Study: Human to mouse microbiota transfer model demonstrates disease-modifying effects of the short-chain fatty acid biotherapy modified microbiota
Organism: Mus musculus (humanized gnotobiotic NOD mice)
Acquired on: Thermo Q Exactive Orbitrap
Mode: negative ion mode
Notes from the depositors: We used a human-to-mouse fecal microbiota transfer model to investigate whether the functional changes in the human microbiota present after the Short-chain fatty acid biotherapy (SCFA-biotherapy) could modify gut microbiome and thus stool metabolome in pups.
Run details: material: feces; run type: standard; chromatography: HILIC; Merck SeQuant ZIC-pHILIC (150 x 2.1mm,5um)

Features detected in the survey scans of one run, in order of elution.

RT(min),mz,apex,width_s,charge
12.90,746.7456,6.2e4,28,-
12.90,738.7554,5.9e4,16,-
12.90,646.7748,4.2e4,36,-
12.92,662.7696,9.5e4,118,-
12.92,96.9882,7.5e4,77,-
12.92,654.7841,6.1e4,97,-
12.92,825.7277,5.8e4,26,-
12.92,757.7372,4.1e4,74,-
12.92,320.9020,3.7e4,58,-
12.92,758.7523,3.7e4,42,-
12.92,947.6723,3.6e4,12,-
12.92,188.9055,3.4e4,18,-
12.93,356.8844,1.3e5,133,-
12.93,478.8304,8.8e4,70,-
12.93,690.7553,8.1e4,18,-
12.93,724.7578,5.5e4,23,-
12.93,504.3249,3.1e4,18,-
12.93,207.9535,3.1e4,54,-
12.93,709.7350,3.0e4,11,-
12.95,228.9561,8.0e4,208,-
12.95,146.9795,5.5e4,136,-
12.95,864.7085,3.7e4,16,-
12.95,726.7454,3.0e4,8,-
12.97,796.7164,5.3e4,23,-
12.97,880.6943,3.1e4,22,-
12.97,702.7878,3.0e4,11,-
12.98,626.7760,7.3e4,12,-
12.98,517.8030,3.8e4,32,-
12.98,944.6651,3.4e4,11,-
13.00,314.9000,7.2e4,171,-
13.00,418.3570,5.7e4,46,-
13.00,776.7216,3.9e4,10,-
13.00,891.6862,3.7e4,23,-
13.00,154.0873,3.1e4,129,-
13.01,659.7616,7.1e4,42,-
13.01,852.7089,3.6e4,11,-
13.01,396.8573,3.0e4,5,-
13.03,100.9786,5.4e4,18,-
13.03,141.9664,3.3e4,8,-
13.04,459.8390,8.8e4,71,-
13.04,696.7715,3.9e4,58,-
13.04,671.7721,3.7e4,13,-
13.04,931.6892,3.7e4,7,-
13.04,970.6836,3.6e4,15,-
13.04,304.4034,3.4e4,8,-
13.06,492.8294,1.1e5,115,-
13.06,100.9925,7.1e4,74,-
13.06,185.9713,6.7e4,137,-
13.06,142.9631,3.1e4,38,-
13.08,704.7561,5.9e4,70,-
13.08,709.7357,3.8e4,9,-
13.08,471.3388,3.0e4,8,-
13.08,329.8823,3.0e4,15,-
13.09,598.7925,7.3e4,133,-
13.09,100.9793,5.1e4,18,-
13.09,724.7557,4.5e4,15,-
13.09,448.3343,3.2e4,9,-
13.09,763.7404,3.1e4,10,-
13.11,418.8664,9.0e4,208,-
13.11,682.7674,8.3e4,104,-
13.11,618.8012,4.6e4,4,-
13.11,810.7190,4.0e4,63,-
13.11,191.0561,3.9e4,16,-
13.11,830.7212,3.8e4,29,-
13.11,842.7106,3.0e4,23,-
13.11,91.0400,2.8e4,30,-
13.12,609.7875,1.3e5,106,-
13.12,100.9964,4.9e4,31,-
13.12,574.7920,3.4e4,30,-
13.12,561.7835,3.2e4,40,-
13.12,771.7360,3.1e4,12,-
13.14,637.7731,4.3e4,71,-
13.14,645.7581,3.4e4,8,-
13.16,100.9782,7.0e4,14,-
13.16,740.7295,4.7e4,42,-
13.16,618.7906,3.9e4,11,-
13.16,381.8687,3.1e4,10,-
13.17,468.8280,3.6e4,9,-
13.17,871.6877,3.6e4,24,-
13.17,358.8573,3.1e4,14,-
13.17,144.9641,3.0e4,10,-
13.17,782.7166,3.0e4,14,-
13.17,334.3817,2.9e4,16,-
13.19,483.9467,3.2e4,27,-
13.20,100.9976,5.2e4,21,-
13.20,144.9708,4.5e4,19,-
13.20,504.3251,3.4e4,13,-
13.22,165.0405,6.6e4,22,-
13.22,746.7419,4.8e4,47,-
13.22,723.7372,3.3e4,24,-
13.22,729.7337,3.3e4,12,-
13.22,891.6853,3.2e4,5,-
13.22,349.8556,3.1e4,23,-
13.22,435.8447,2.9e4,40,-
13.23,520.8106,1.1e5,95,-
13.23,100.9740,8.8e4,6,-
13.23,140.9337,3.2e4,18,-
13.25,186.9722,3.4e4,40,-
13.25,607.7800,3.1e4,10,-
13.27,743.7378,4.7e4,20,-
